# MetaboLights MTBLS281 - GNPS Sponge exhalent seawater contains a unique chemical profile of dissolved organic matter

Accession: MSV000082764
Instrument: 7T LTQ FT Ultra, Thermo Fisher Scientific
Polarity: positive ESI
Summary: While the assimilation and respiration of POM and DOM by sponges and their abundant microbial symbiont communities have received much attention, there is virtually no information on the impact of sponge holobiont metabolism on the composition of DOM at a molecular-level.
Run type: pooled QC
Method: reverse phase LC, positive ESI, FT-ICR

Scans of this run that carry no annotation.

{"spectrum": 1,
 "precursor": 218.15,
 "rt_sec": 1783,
 "peaks": {"125.9362": 9,"136.1143": 9,"146.1237": 11,"148.1097": 18,"158.1362": 28,"159.0283": 17,"160.0933": 33,"161.1193": 11,"162.0754": 26,"167.9747": 9,"172.2071": 23,"173.0524": 11,"174.1126": 23,"175.1778": 25,"176.0438": 40,"177.0803": 41,"186.1574": 13,"187.0296": 8,"188.0762": 14,"189.1291": 9,"190.0550": 64,"200.0732": 127,"201.1165": 33,"202.1279": 12,"203.1715": 27,"204.1646": 11,"209.0259": 16,"218.1498": 999}}

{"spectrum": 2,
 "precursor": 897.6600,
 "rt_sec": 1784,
 "peaks": {"314.1562": 226,"360.2509": 162,"368.9653": 401,"388.0326": 228,"417.3606": 206,"443.3310": 326,"445.2534": 192,"483.1732": 253,"487.2905": 448,"493.1654": 487,"505.0437": 191,"516.4642": 183,"530.3704": 512,"548.4145": 999,"565.2823": 241,"571.1359": 302,"573.2966": 114,"586.1038": 353,"613.4437": 166,"640.7168": 524,"653.4127": 346,"694.3918": 344,"717.0619": 230,"817.1140": 188,"829.6389": 463,"836.7769": 605,"839.4551": 251,"878.9433": 264}}

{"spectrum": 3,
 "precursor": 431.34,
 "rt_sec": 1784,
 "peaks": {"260.1917": 41,"357.1478": 48,"362.6799": 55,"367.2074": 40,"370.1612": 47,"371.4524": 51,"372.2281": 67,"385.0250": 99,"386.2247": 121,"387.1725": 174,"388.3078": 88,"388.9831": 44,"395.1659": 68,"396.2941": 43,"401.2735": 41,"403.2095": 104,"404.4210": 48,"413.2148": 999,"414.2199": 198,"421.7332": 44}}

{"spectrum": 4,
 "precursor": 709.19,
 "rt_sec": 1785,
 "peaks": {"327.1879": 115,"337.3839": 126,"377.0643": 99,"379.1252": 94,"491.2141": 89,"493.1381": 166,"501.3709": 120,"507.3380": 98,"532.0597": 101,"549.3333": 158,"563.4122": 133,"569.4464": 116,"578.3328": 120,"580.5506": 95,"589.7266": 120,"593.3344": 122,"607.1544": 112,"637.5791": 154,"641.1465": 105,"648.0156": 101,"651.4199": 199,"663.2803": 999,"664.2568": 436,"676.2324": 95,"679.2772": 125,"680.2703": 304,"690.3229": 299,"691.2794": 552}}

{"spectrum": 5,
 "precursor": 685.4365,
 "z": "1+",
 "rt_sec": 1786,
 "peaks": {"226.9758": 107,"351.0623": 145,"377.4305": 208,"381.1408": 142,"400.4749": 118,"414.1605": 102,"425.0440": 252,"427.1396": 123,"477.4466": 102,"495.4553": 147,"499.1704": 161,"511.1250": 161,"516.5907": 102,"525.4553": 218,"538.8745": 148,"585.0377": 154,"595.6359": 308,"615.3322": 165,"625.5002": 139,"626.4791": 214,"639.4608": 123,"640.4478": 167,"650.5823": 107,"657.2440": 242,"666.2790": 187,"666.7983": 122,"667.4041": 999,"668.2950": 113}}

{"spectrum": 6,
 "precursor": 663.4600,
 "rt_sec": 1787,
 "peaks": {"351.2005": 45,"526.9428": 64,"543.7161": 46,"551.1480": 427,"603.1265": 43,"607.2631": 999,"645.3541": 182}}

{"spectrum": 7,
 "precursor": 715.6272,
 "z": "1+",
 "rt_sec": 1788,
 "peaks": {"277.0970": 135,"312.8257": 102,"343.1444": 119,"409.2170": 101,"425.2308": 108,"435.4980": 114,"492.0966": 89,"504.2750": 250,"512.0773": 312,"513.5497": 103,"542.3836": 89,"569.5110": 300,"587.5160": 215,"595.2288": 237,"599.4086": 157,"616.5957": 117,"619.2446": 94,"644.2403": 120,"646.2792": 141,"652.0438": 108,"655.6386": 165,"656.1587": 126,"657.3163": 408,"668.8507": 222,"671.3021": 197,"679.4698": 131,"687.2645": 140,"697.1552": 999}}

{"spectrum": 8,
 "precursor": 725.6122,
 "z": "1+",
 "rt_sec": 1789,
 "peaks": {"245.2577": 115,"373.2603": 123,"395.3361": 81,"399.0179": 91,"428.8346": 71,"431.1137": 999,"445.3232": 193,"446.9955": 76,"449.1666": 81,"465.5436": 74,"473.4358": 89,"533.2554": 133,"534.3917": 80,"539.5023": 81,"579.3634": 86,"584.3240": 79,"595.7674": 78,"632.5335": 107,"656.7919": 81,"662.0124": 95,"667.1309": 91,"679.3830": 101,"680.1117": 90,"681.2615": 397,"683.2327": 81,"697.1821": 89,"707.2203": 370,"707.8801": 92}}

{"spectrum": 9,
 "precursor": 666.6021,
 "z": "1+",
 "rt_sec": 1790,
 "peaks": {"319.2436": 213,"333.1895": 222,"343.0153": 307,"371.1199": 245,"387.2449": 269,"397.2853": 196,"505.2304": 285,"510.1504": 240,"535.3540": 237,"539.4216": 227,"546.3707": 228,"551.3230": 218,"564.5931": 251,"599.2775": 257,"602.4048": 360,"603.3356": 194,"607.1995": 332,"620.0891": 462,"621.3391": 193,"622.3926": 344,"623.4381": 261,"634.0966": 229,"637.4813": 236,"639.2769": 305,"647.8953": 335,"648.4952": 196,"649.1686": 999,"649.7329": 251}}

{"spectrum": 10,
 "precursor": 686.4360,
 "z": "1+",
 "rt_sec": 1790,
 "peaks": {"271.2348": 68,"281.0982": 84,"344.0919": 60,"347.3047": 99,"349.1809": 60,"350.0678": 94,"382.4673": 77,"469.1590": 63,"480.9673": 63,"482.1778": 84,"497.4458": 117,"503.3655": 70,"542.9442": 144,"566.3486": 74,"601.3206": 79,"608.2960": 62,"622.3415": 160,"639.5120": 334,"640.3221": 83,"641.4680": 103,"642.1851": 171,"643.4374": 56,"645.4854": 75,"654.2032": 112,"656.2133": 57,"667.4387": 126,"668.2502": 999,"669.5152": 151}}

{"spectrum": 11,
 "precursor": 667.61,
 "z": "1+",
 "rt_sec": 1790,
 "peaks": {"316.2374": 272,"323.3087": 199,"390.8331": 193,"395.1174": 165,"403.2983": 178,"414.8767": 269,"429.1321": 201,"437.2301": 240,"505.3686": 167,"515.1862": 167,"522.5206": 315,"523.4901": 206,"525.0518": 212,"539.3757": 174,"578.2822": 333,"596.5198": 215,"605.1569": 411,"607.4880": 329,"608.4028": 374,"608.9084": 269,"609.5397": 407,"623.2391": 292,"623.9756": 158,"632.2097": 710,"639.5802": 190,"640.3142": 225,"649.4100": 999,"650.1501": 276}}

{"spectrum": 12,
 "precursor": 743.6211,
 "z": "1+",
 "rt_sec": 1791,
 "peaks": {"273.0795": 152,"326.1358": 154,"350.1462": 140,"372.2193": 112,"393.3743": 112,"462.0673": 150,"471.3716": 128,"483.3189": 133,"523.0343": 116,"557.2462": 137,"559.2877": 150,"575.5209": 135,"597.0548": 217,"612.5391": 187,"639.2480": 120,"640.0714": 132,"641.3763": 108,"655.3426": 197,"657.6775": 148,"663.8933": 125,"671.4394": 154,"673.2587": 126,"680.5304": 103,"698.1888": 179,"701.5826": 160,"717.4252": 115,"726.2789": 999,"726.9159": 466}}

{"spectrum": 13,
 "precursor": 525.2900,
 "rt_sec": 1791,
 "peaks": {"353.1192": 52,"368.4343": 53,"370.2815": 56,"382.1898": 62,"393.0511": 99,"395.3810": 66,"401.4083": 52,"439.4092": 81,"443.2931": 75,"451.0240": 73,"463.7494": 70,"465.2964": 180,"466.2542": 131,"467.1490": 75,"469.4593": 121,"479.1945": 267,"480.1355": 123,"480.6580": 62,"481.3797": 322,"482.3098": 140,"483.0692": 82,"495.2524": 82,"497.0321": 98,"497.8335": 86,"506.3291": 161,"507.2027": 999,"508.2125": 247,"509.9363": 87}}

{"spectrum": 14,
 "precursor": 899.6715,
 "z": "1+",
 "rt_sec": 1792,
 "peaks": {"350.1217": 210,"388.9522": 266,"425.3293": 426,"429.4037": 639,"470.9046": 397,"478.0045": 265,"494.1711": 180,"503.1596": 582,"513.1509": 188,"525.5743": 276,"526.0914": 266,"547.1271": 190,"569.0864": 182,"571.4534": 249,"578.5074": 436,"613.8175": 246,"739.5342": 207,"745.1690": 246,"753.0714": 720,"757.8723": 739,"771.7650": 459,"831.4781": 233,"841.2372": 338,"855.4288": 406,"857.2363": 236,"858.6444": 211,"861.3683": 193,"881.5391": 999}}

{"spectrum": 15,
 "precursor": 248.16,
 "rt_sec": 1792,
 "peaks": {"146.1494": 57,"148.1295": 49,"148.8802": 90,"150.1709": 63,"162.1274": 85,"174.2273": 43,"175.1360": 46,"176.0792": 106,"177.1146": 101,"178.1301": 60,"189.0841": 105,"190.0994": 132,"192.1141": 132,"202.1154": 55,"203.1890": 118,"204.0904": 239,"205.1362": 188,"206.0847": 218,"207.0746": 137,"212.2083": 42,"216.0599": 64,"220.1224": 317,"226.1834": 50,"230.1029": 999,"231.1175": 197,"233.1511": 104,"238.7381": 46}}

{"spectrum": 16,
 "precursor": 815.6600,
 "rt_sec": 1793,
 "peaks": {"382.1304": 186,"389.4045": 156,"447.1160": 171,"453.3792": 470,"469.4706": 179,"489.1487": 262,"505.3741": 237,"545.3173": 144,"579.0786": 343,"645.5340": 156,"648.9942": 257,"679.0188": 333,"687.4353": 375,"695.4919": 165,"705.7633": 135,"725.4638": 345,"743.2468": 379,"747.4670": 177,"753.3245": 471,"757.4018": 999,"767.3676": 238,"769.0412": 394,"773.3382": 327,"778.9589": 522,"783.4471": 258,"787.1020": 218,"797.2567": 435,"797.7629": 363}}

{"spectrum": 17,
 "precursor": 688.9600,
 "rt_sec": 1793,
 "peaks": {"295.3069": 233,"345.8878": 219,"372.1992": 229,"382.9245": 226,"386.1539": 190,"421.8346": 225,"437.1126": 261,"447.4716": 191,"462.0229": 265,"528.4078": 290,"567.5703": 343,"576.2059": 293,"603.2444": 235,"609.0145": 197,"617.1928": 317,"621.0953": 214,"627.2807": 312,"643.4797": 413,"644.3105": 316,"645.2871": 625,"647.1267": 353,"653.2861": 256,"661.6320": 263,"670.2069": 999,"670.8054": 511,"671.4979": 519,"672.5608": 186,"679.9167": 349}}

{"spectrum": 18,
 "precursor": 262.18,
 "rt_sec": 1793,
 "peaks": {"135.9629": 55,"161.9438": 55,"164.9120": 65,"175.1226": 52,"175.9615": 71,"190.2005": 114,"192.0396": 66,"193.0399": 58,"202.0382": 191,"202.9883": 176,"204.2261": 84,"205.0857": 63,"206.1956": 55,"213.0279": 55,"216.1152": 196,"217.1026": 107,"218.1286": 152,"219.1418": 119,"220.1555": 247,"221.1653": 61,"230.0734": 95,"233.0969": 94,"234.0062": 176,"235.2182": 66,"243.1649": 47,"244.1314": 999,"245.0924": 269,"247.1443": 77}}

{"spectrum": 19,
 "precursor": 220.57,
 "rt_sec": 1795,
 "peaks": {"108.0613": 68,"122.1452": 76,"134.0741": 84,"136.1382": 73,"147.0714": 50,"148.0844": 90,"148.9796": 66,"150.0092": 139,"151.0870": 151,"160.0239": 89,"161.0359": 142,"161.9939": 208,"163.1632": 120,"163.9964": 198,"174.0179": 165,"174.9908": 101,"175.9703": 157,"177.0841": 310,"178.0635": 235,"179.1243": 266,"180.0415": 51,"190.9877": 215,"192.0141": 208,"193.0608": 213,"202.0196": 685,"203.0587": 999,"204.0624": 401,"205.1076": 227}}

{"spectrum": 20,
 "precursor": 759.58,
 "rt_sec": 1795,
 "peaks": {"272.8450": 193,"361.1948": 235,"361.9862": 239,"381.9954": 189,"398.0406": 407,"411.1528": 279,"415.9823": 195,"438.8941": 267,"447.9722": 207,"461.0835": 310,"490.4183": 391,"516.3249": 187,"537.1779": 235,"542.3259": 378,"562.0582": 220,"613.1420": 356,"631.5219": 239,"639.4620": 611,"645.2480": 410,"677.5140": 322,"691.3955": 255,"699.1989": 274,"700.5085": 407,"701.5437": 495,"711.9965": 208,"715.1581": 176,"723.0167": 276,"741.1431": 999}}

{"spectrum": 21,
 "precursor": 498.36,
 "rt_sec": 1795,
 "peaks": {"296.9581": 55,"311.0690": 63,"338.9748": 69,"347.3163": 113,"355.7320": 55,"370.1219": 55,"375.2221": 75,"379.0534": 54,"385.0529": 66,"401.0521": 88,"411.2662": 62,"413.2415": 52,"415.1519": 59,"424.7181": 55,"427.4130": 74,"438.3478": 999,"439.1199": 96,"453.1123": 153,"454.2334": 70,"455.2152": 82,"456.2353": 60,"462.2699": 80,"466.4370": 84,"470.1653": 69,"471.3221": 96,"480.2020": 538,"481.2127": 367,"482.0970": 88}}

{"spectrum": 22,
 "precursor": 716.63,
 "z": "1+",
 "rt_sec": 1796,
 "peaks": {"250.0350": 236,"321.0114": 278,"341.1530": 220,"363.1516": 267,"377.0588": 269,"386.9779": 385,"397.9998": 500,"411.3484": 276,"413.1420": 231,"428.2462": 237,"448.2071": 551,"519.2681": 271,"529.8438": 316,"538.3002": 318,"560.0565": 372,"571.4272": 804,"593.5609": 265,"601.3138": 406,"624.1011": 369,"626.4638": 370,"656.2766": 543,"658.6047": 745,"671.7686": 999,"672.4688": 501,"673.1991": 523,"689.2056": 399,"698.5142": 876,"699.0938": 228}}

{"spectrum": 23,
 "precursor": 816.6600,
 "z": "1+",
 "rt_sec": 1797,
 "peaks": {"257.9535": 114,"333.3452": 169,"406.1726": 278,"432.0814": 149,"433.0329": 104,"435.1164": 221,"439.3330": 111,"441.4435": 284,"455.4231": 160,"480.0119": 134,"495.1074": 175,"523.1380": 259,"537.4349": 177,"543.9869": 116,"554.4916": 175,"602.2036": 104,"642.3244": 142,"656.0692": 163,"726.5544": 377,"730.9384": 227,"753.0551": 131,"756.8398": 156,"757.3887": 276,"758.1141": 999,"758.7054": 253,"774.5868": 295,"775.7426": 159,"784.5835": 118}}

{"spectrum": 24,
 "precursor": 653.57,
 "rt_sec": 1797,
 "peaks": {"191.0995": 145,"290.3027": 112,"349.0653": 140,"373.6966": 198,"383.1216": 230,"405.1183": 121,"441.1833": 154,"465.0302": 201,"495.2727": 152,"507.4929": 156,"521.1894": 131,"531.5224": 181,"536.2570": 171,"540.9033": 120,"565.4819": 151,"566.6277": 190,"588.2267": 120,"593.1957": 172,"595.3822": 138,"597.6514": 111,"606.8992": 268,"607.4000": 152,"609.4269": 398,"610.3226": 614,"617.1918": 253,"618.0608": 115,"635.2951": 999,"636.1935": 308}}

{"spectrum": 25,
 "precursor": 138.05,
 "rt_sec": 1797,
 "peaks": {"55.9517": 304,"82.0761": 303,"96.0722": 682,"96.9610": 846,"110.0260": 999,"111.1461": 368,"117.9199": 239,"119.9241": 115,"121.0166": 381,"123.0853": 295}}

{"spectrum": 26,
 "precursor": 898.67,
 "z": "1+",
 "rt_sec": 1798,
 "peaks": {"262.7857": 859,"277.2747": 205,"401.0474": 235,"403.1519": 450,"407.2370": 331,"421.0091": 335,"424.4843": 434,"427.1948": 418,"451.2622": 478,"455.0790": 289,"477.3107": 900,"504.3819": 265,"535.2360": 363,"539.1310": 263,"544.2800": 309,"554.4472": 334,"557.5810": 942,"577.3691": 773,"582.9821": 498,"607.0726": 373,"613.4528": 486,"626.8350": 564,"642.5645": 376,"650.4811": 663,"797.7288": 401,"798.6577": 999,"839.7971": 593,"852.4515": 330}}

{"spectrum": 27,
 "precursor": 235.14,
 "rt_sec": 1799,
 "peaks": {"84.1027": 116,"114.0692": 76,"135.9597": 103,"136.8641": 73,"149.0148": 107,"150.1006": 66,"161.1266": 107,"163.0129": 913,"165.1289": 239,"175.1108": 102,"175.9667": 197,"177.0836": 603,"177.9427": 109,"179.1182": 183,"189.1891": 405,"190.1456": 258,"191.1307": 140,"191.9878": 325,"193.0835": 345,"203.0154": 105,"204.1033": 99,"205.1256": 391,"206.1009": 207,"207.0431": 337,"214.2312": 88,"217.0494": 999,"218.0542": 384,"221.8239": 70}}

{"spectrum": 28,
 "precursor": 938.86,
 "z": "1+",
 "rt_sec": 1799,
 "peaks": {"319.2543": 773,"353.7621": 578,"396.1713": 544,"417.1602": 999,"419.5145": 389,"431.0997": 400,"433.0292": 280,"440.7690": 673,"444.0358": 289,"489.3343": 503,"493.3219": 440,"521.0054": 403,"521.7541": 289,"541.7480": 271,"590.2106": 513,"595.3388": 452,"610.1682": 465,"625.9909": 530,"669.2678": 995,"685.5180": 362,"693.4216": 347,"718.4016": 364,"753.4243": 329,"812.3383": 544,"891.7880": 499,"899.7411": 309,"908.1959": 282,"920.4108": 332}}

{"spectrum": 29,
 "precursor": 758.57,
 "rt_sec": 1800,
 "peaks": {"306.1523": 179,"311.2975": 158,"371.3256": 140,"379.0882": 163,"385.2496": 145,"388.3683": 156,"388.9930": 140,"390.2495": 234,"419.3853": 134,"456.2846": 342,"484.5884": 220,"500.1613": 170,"506.4175": 167,"519.8749": 140,"579.5063": 182,"600.4799": 248,"618.4598": 201,"621.2394": 148,"623.2841": 138,"633.2546": 317,"639.5660": 194,"662.4766": 199,"701.4869": 157,"711.8458": 147,"722.0698": 157,"740.1090": 999,"740.6416": 407,"741.2561": 310}}

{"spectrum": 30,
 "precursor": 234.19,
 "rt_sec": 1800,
 "peaks": {"100.0995": 40,"108.0151": 49,"160.0557": 90,"162.1548": 98,"164.0761": 173,"166.0756": 47,"175.0271": 129,"176.0817": 118,"177.1501": 51,"178.1235": 69,"188.0835": 157,"190.1572": 130,"191.0867": 151,"191.9925": 392,"193.0031": 91,"202.1115": 52,"204.1292": 59,"206.0373": 208,"216.0255": 999,"217.0258": 223,"219.0621": 85}}

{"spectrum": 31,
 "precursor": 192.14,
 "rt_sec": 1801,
 "peaks": {"59.9224": 165,"96.9244": 54,"97.8953": 44,"109.9183": 60,"119.0236": 61,"122.1267": 165,"123.8346": 108,"125.0770": 63,"132.0301": 74,"132.9325": 104,"133.9630": 166,"135.9580": 150,"137.1564": 83,"147.0439": 53,"148.0924": 183,"149.0137": 307,"149.9508": 999,"150.9825": 348,"157.9893": 66,"161.0966": 41,"162.1399": 73,"164.0522": 551,"165.0522": 94,"174.1222": 962,"175.0410": 684,"175.9499": 59,"177.0648": 558}}

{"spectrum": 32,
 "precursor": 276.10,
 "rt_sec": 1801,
 "peaks": {"136.1599": 103,"151.0591": 89,"162.1082": 88,"174.1888": 86,"176.0997": 130,"188.0283": 97,"190.0920": 140,"202.1244": 120,"203.0519": 86,"203.9725": 140,"206.0565": 91,"214.1871": 92,"216.1183": 254,"216.9609": 207,"218.1659": 181,"230.0416": 294,"231.0111": 151,"232.0955": 311,"233.0437": 311,"234.0930": 194,"240.0599": 89,"246.1114": 103,"247.0840": 119,"248.1533": 245,"257.1852": 228,"258.1063": 999,"259.1889": 233,"261.2599": 93}}

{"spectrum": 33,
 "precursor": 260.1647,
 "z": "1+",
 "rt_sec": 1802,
 "peaks": {"149.0945": 115,"162.1589": 86,"174.0985": 102,"175.0222": 109,"175.8904": 84,"186.1503": 169,"187.0534": 131,"188.1830": 151,"200.1304": 211,"201.0476": 262,"202.0748": 261,"203.0001": 85,"203.9582": 104,"214.1235": 205,"215.0676": 214,"216.0347": 234,"217.1172": 334,"218.0134": 295,"219.1876": 111,"229.1631": 127,"230.2932": 117,"231.1256": 150,"232.0898": 312,"241.2239": 136,"242.1561": 999,"243.1114": 374,"244.2293": 239,"245.1082": 269}}

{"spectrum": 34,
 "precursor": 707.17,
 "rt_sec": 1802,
 "peaks": {"371.4200": 217,"378.7899": 260,"406.1884": 284,"426.1651": 221,"431.3962": 367,"447.0229": 313,"485.1733": 185,"519.2329": 249,"533.0917": 190,"563.4354": 230,"587.4562": 308,"639.0256": 267,"639.6046": 351,"645.5109": 274,"646.4179": 202,"647.4922": 318,"661.1270": 515,"662.9398": 368,"670.8145": 181,"671.3765": 308,"672.4682": 212,"674.2641": 231,"675.0988": 240,"678.5108": 257,"679.4323": 285,"688.3365": 243,"688.9575": 999,"689.4767": 845}}

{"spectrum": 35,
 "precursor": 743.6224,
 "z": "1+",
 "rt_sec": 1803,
 "peaks": {"266.1012": 156,"323.2092": 194,"357.4082": 153,"411.3433": 173,"479.3763": 164,"555.0612": 159,"567.0746": 153,"570.0966": 125,"571.0005": 206,"577.3285": 261,"606.9263": 145,"622.5459": 256,"630.4836": 159,"649.3444": 198,"661.0617": 151,"675.5209": 230,"681.7504": 198,"682.4157": 334,"686.6017": 128,"697.1925": 194,"699.1987": 136,"700.1855": 293,"700.7864": 143,"707.4744": 283,"709.7974": 253,"715.4160": 196,"725.4893": 999,"726.4199": 488}}

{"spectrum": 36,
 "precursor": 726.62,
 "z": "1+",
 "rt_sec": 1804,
 "peaks": {"310.1696": 204,"336.3176": 146,"352.1231": 156,"415.3530": 145,"423.0157": 212,"427.4111": 160,"430.7189": 334,"431.2440": 133,"432.0242": 876,"436.4637": 189,"446.1676": 190,"449.0920": 265,"450.1938": 153,"452.1553": 364,"464.2943": 150,"466.1745": 150,"473.2393": 336,"506.5167": 185,"519.4051": 161,"580.5448": 193,"642.1407": 178,"658.4202": 186,"682.7755": 223,"683.5024": 165,"691.1339": 175,"698.3079": 152,"708.2006": 999,"709.3690": 195}}

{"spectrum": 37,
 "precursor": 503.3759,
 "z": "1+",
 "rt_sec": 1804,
 "peaks": {"193.1843": 72,"207.2033": 82,"344.2704": 81,"391.0114": 75,"413.3537": 119,"417.1240": 116,"429.2894": 122,"430.1706": 96,"434.9994": 96,"441.2272": 90,"443.2296": 103,"444.2953": 117,"445.1331": 245,"447.4065": 120,"457.0244": 158,"458.3553": 97,"459.2290": 445,"459.9800": 189,"461.3856": 151,"467.2035": 261,"473.0471": 72,"475.2926": 160,"476.3318": 208,"484.7815": 118,"485.3071": 999,"486.2727": 550,"487.1883": 582,"489.2008": 105}}

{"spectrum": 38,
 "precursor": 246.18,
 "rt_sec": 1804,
 "peaks": {"148.0600": 82,"160.0636": 75,"174.1030": 74,"175.1649": 79,"186.0306": 136,"187.0341": 228,"188.1038": 221,"189.0865": 94,"190.0930": 252,"200.2109": 193,"201.0187": 239,"202.1513": 169,"203.0608": 199,"204.0603": 421,"205.0530": 173,"210.2025": 73,"213.0936": 80,"214.0944": 85,"215.1178": 152,"216.1743": 82,"217.0131": 138,"218.0937": 300,"219.1958": 74,"228.1293": 999,"229.0477": 266,"229.7923": 75,"231.1824": 211,"232.1743": 86}}

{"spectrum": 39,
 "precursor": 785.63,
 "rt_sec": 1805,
 "peaks": {"301.2579": 187,"305.2557": 272,"429.0612": 272,"430.9670": 213,"431.4982": 201,"435.3175": 253,"446.4050": 188,"447.2265": 169,"473.4037": 165,"485.3944": 184,"487.2348": 229,"493.5179": 178,"511.3087": 301,"548.2469": 252,"552.4719": 166,"649.2313": 194,"679.3809": 218,"683.2635": 999,"725.4669": 431,"727.6592": 295,"729.6933": 271,"739.8681": 159,"740.9747": 235,"743.5410": 730,"753.0954": 246,"755.9750": 228,"757.5097": 243,"767.4182": 932}}

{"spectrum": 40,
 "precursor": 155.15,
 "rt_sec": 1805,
 "peaks": {"72.9506": 999,"95.9519": 44,"108.9916": 50,"112.0598": 105,"113.0261": 69,"113.9274": 506,"127.0745": 90,"137.0926": 90,"137.9575": 154}}

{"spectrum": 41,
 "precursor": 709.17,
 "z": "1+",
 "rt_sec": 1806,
 "peaks": {"267.1544": 192,"268.0959": 225,"327.2029": 421,"336.9100": 200,"378.2936": 272,"389.3092": 179,"390.8780": 219,"402.2375": 177,"403.3475": 223,"417.4092": 214,"461.0439": 233,"482.3358": 499,"538.2804": 239,"541.3294": 343,"544.6588": 264,"581.3525": 697,"607.4130": 262,"625.2721": 439,"627.4736": 392,"649.2471": 457,"651.5995": 357,"662.5312": 322,"663.3145": 999,"664.6422": 744,"665.3934": 376,"667.2868": 418,"690.1385": 704,"691.2313": 841}}

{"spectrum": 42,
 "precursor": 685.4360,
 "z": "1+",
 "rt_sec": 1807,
 "peaks": {"277.0596": 128,"298.9743": 132,"301.0112": 145,"355.1373": 216,"369.3118": 191,"372.7371": 168,"455.1737": 165,"484.1528": 138,"523.1142": 129,"525.2017": 167,"546.4329": 163,"557.2554": 315,"571.3667": 124,"575.6902": 168,"617.2797": 174,"626.4196": 325,"638.6091": 165,"639.4506": 458,"640.4310": 222,"641.3925": 219,"642.3276": 550,"650.4719": 234,"656.2817": 128,"657.4807": 447,"658.3118": 140,"666.3410": 225,"667.2618": 999,"668.2679": 649}}

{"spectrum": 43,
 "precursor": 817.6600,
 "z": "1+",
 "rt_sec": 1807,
 "peaks": {"336.0969": 185,"353.1761": 174,"359.0627": 180,"367.1246": 133,"404.2205": 164,"440.1182": 345,"473.1652": 288,"482.5813": 133,"487.1562": 136,"491.9283": 160,"500.4950": 173,"502.4493": 281,"548.0052": 179,"612.9758": 270,"619.6436": 179,"621.2541": 195,"694.2169": 189,"727.2798": 823,"749.2480": 132,"756.2037": 174,"757.6973": 275,"759.2725": 802,"773.1862": 999,"775.4141": 282,"777.3919": 152,"781.3303": 161,"799.5851": 593,"800.3959": 135}}

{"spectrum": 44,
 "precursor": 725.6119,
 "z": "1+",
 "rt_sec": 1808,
 "peaks": {"305.2451": 79,"351.3215": 124,"388.0079": 123,"392.3499": 67,"393.4005": 123,"431.0668": 999,"431.8515": 145,"445.2812": 139,"447.3480": 161,"448.3967": 92,"449.2226": 127,"461.3516": 64,"473.4800": 91,"477.8828": 69,"481.1539": 91,"519.4772": 110,"537.2260": 67,"565.1264": 103,"579.2082": 83,"597.1709": 97,"600.4109": 74,"640.0916": 87,"667.7936": 203,"671.8430": 135,"679.1232": 232,"694.9711": 90,"707.3627": 332,"708.1381": 100}}

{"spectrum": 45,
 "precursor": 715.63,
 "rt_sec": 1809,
 "peaks": {"253.9791": 505,"273.3325": 346,"281.2265": 549,"295.1218": 350,"361.3664": 641,"383.8162": 496,"443.2840": 387,"454.9265": 298,"459.1259": 397,"463.3607": 434,"491.3876": 315,"531.0531": 324,"569.4633": 916,"577.5251": 474,"595.5974": 628,"613.7231": 290,"615.7464": 327,"626.7488": 357,"630.2289": 505,"633.0244": 427,"633.7261": 776,"641.3190": 488,"669.2396": 556,"670.1984": 433,"671.4739": 999,"697.3573": 469,"698.2680": 392,"706.8839": 662}}

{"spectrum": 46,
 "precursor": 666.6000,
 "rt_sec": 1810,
 "peaks": {"264.2285": 189,"332.3491": 147,"335.3737": 165,"387.1718": 320,"414.2773": 198,"424.2403": 153,"441.3707": 284,"474.3423": 181,"475.3179": 160,"479.3277": 241,"505.3332": 169,"507.2834": 163,"540.6694": 169,"553.1860": 273,"565.2128": 232,"581.4932": 200,"602.4943": 318,"603.3795": 224,"604.4005": 267,"606.7482": 387,"608.3578": 288,"620.4213": 252,"622.3945": 709,"623.1984": 527,"627.9644": 156,"637.2335": 410,"648.3490": 765,"649.1597": 999}}

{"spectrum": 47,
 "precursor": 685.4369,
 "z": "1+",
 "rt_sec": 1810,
 "peaks": {"351.3039": 213,"355.1909": 349,"379.3512": 295,"399.2279": 183,"402.3721": 297,"430.4727": 217,"464.2259": 229,"465.2367": 288,"468.1106": 343,"499.3770": 232,"541.1985": 255,"547.2360": 178,"550.0177": 210,"618.4510": 296,"624.2317": 163,"625.0045": 256,"627.3430": 193,"628.3914": 210,"629.3761": 204,"630.5015": 202,"640.2642": 730,"642.3093": 485,"643.3567": 358,"656.5825": 330,"666.8391": 376,"667.4399": 172,"668.4902": 999,"669.6204": 324}}

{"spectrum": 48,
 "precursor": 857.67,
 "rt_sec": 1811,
 "peaks": {"304.8986": 153,"374.1967": 135,"405.3219": 365,"431.3194": 106,"450.1197": 238,"457.2576": 257,"498.4014": 337,"503.5024": 180,"522.2344": 165,"523.2853": 120,"540.1859": 208,"549.3008": 200,"555.0363": 107,"561.2843": 148,"683.6421": 278,"711.4249": 191,"725.3753": 999,"747.2351": 113,"756.6145": 391,"757.2599": 238,"766.5864": 148,"768.9094": 161,"783.2611": 149,"815.5513": 950,"821.1852": 210,"834.4136": 261,"839.2434": 303,"840.6522": 154}}

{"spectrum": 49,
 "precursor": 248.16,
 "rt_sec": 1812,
 "peaks": {"109.9071": 46,"136.0637": 50,"162.1461": 74,"162.9648": 93,"164.2071": 52,"174.2005": 53,"178.0581": 105,"187.0238": 68,"188.0317": 135,"189.0940": 188,"190.1286": 74,"191.0993": 104,"191.9725": 81,"202.0605": 130,"203.1242": 150,"204.0098": 296,"205.0312": 256,"206.0156": 320,"207.0863": 161,"212.1479": 69,"216.0743": 72,"218.1883": 84,"219.1651": 73,"220.0535": 142,"221.0480": 52,"230.1053": 999,"231.0664": 371,"241.9135": 61}}

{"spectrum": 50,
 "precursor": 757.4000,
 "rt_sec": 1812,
 "peaks": {"287.3032": 340,"298.1465": 267,"377.2446": 358,"415.1904": 338,"443.0815": 405,"445.2804": 222,"451.0566": 234,"471.0632": 325,"498.8073": 347,"501.9361": 279,"611.3003": 315,"629.7511": 275,"635.4328": 623,"636.2925": 462,"667.6498": 290,"671.4061": 416,"679.3248": 372,"688.8334": 344,"697.4338": 556,"711.1213": 330,"713.2294": 230,"714.5120": 479,"721.1959": 244,"730.2710": 451,"738.4974": 420,"739.2393": 999,"740.1778": 972,"740.9691": 304}}

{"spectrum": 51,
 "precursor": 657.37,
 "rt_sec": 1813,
 "peaks": {"352.2310": 434,"394.2863": 224,"407.1711": 360,"409.0978": 173,"431.4236": 233,"471.3828": 283,"483.4677": 168,"496.1474": 176,"514.1663": 442,"521.2847": 226,"527.5823": 377,"529.5095": 179,"547.2243": 172,"586.3424": 363,"595.3185": 196,"598.3341": 670,"599.3108": 238,"601.5215": 188,"611.2011": 552,"612.8505": 424,"613.6778": 359,"616.4307": 203,"621.3975": 514,"629.4133": 486,"630.3628": 662,"638.2883": 298,"639.2927": 999,"640.1923": 845}}
